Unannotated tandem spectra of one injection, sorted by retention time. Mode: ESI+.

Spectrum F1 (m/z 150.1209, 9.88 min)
135.097  100, 150.121  67, 134.090  53, 120.075  16, 136.099  10, 106.058  3, 121.083  2

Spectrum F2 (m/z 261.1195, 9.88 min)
261.122  100, 204.999  11, 220.155  9, 162.002  9, 164.151  8, 98.966  8, 227.075  8, 200.136  7, 158.002  7, 222.954  5, 104.983  4, 195.162  4, 96.865  3

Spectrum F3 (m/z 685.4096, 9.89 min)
685.410  100, 150.120  14, 519.240  8, 186.986  5, 357.125  4, 521.252  4, 268.987  3, 301.193  3, 520.250  3, 383.124  3, 439.140  2, 327.057  2, 284.805  2, 539.366  2, 662.971  2, 262.972  2, 354.936  2, 382.133  2, 464.828  2, 244.954  2, 252.960  2, 309.873  2, 334.130  2, 406.864  2, 632.714  2, 651.629  2, 311.974  2, 603.524  2

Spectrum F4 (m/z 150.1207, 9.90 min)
135.098  100, 150.120  65, 134.090  64, 120.075  21, 136.100  10

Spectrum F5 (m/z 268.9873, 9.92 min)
104.987  100, 186.993  23, 162.066  11, 173.081  11, 237.136  8, 186.872  6, 147.092  4

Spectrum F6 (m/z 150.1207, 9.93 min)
135.097  100, 150.120  77, 134.090  56, 120.075  27, 136.101  13, 148.099  3, 121.081  3, 108.075  2

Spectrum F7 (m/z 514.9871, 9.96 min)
186.985  100, 104.987  28, 268.987  27, 187.988  4, 269.987  3

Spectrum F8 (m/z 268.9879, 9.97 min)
104.985  100, 186.989  38, 127.952  24, 116.986  22, 246.068  19, 181.071  17, 238.030  17, 267.144  16, 228.027  15, 257.072  15, 209.034  14, 147.092  11, 243.251  10, 254.076  7, 253.183  5

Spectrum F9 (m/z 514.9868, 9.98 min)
186.985  100, 268.985  36, 104.987  29, 187.988  5, 184.880  2, 269.990  2

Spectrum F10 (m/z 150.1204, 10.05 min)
135.098  100, 150.120  84, 134.088  36, 120.073  17, 136.104  15, 108.075  7, 122.087  5, 132.081  4, 107.069  4, 148.099  3, 93.064  3, 133.071  3, 89.092  2

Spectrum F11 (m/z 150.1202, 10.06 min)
135.097  100, 134.089  71, 150.120  54, 120.077  14, 148.102  8, 121.082  6, 118.057  4, 105.049  3, 136.099  3, 93.064  3, 116.958  3

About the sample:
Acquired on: microTOF LC
Study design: Extracts of freshwater cyanobacteria strains from a culture collection were profiled by LC-MS. Crude extracts and selected fractions (75% and 100% MeOH) after C8 chromatography were analysed. No explicit comparison is designed.
Method: microTOF LC
Run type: blank
Data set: Freshwater Cyanobacteria Crudes and Fractions University of Hawaii at Manoa
Tags: Freshwater Cyanobacteria
Accession: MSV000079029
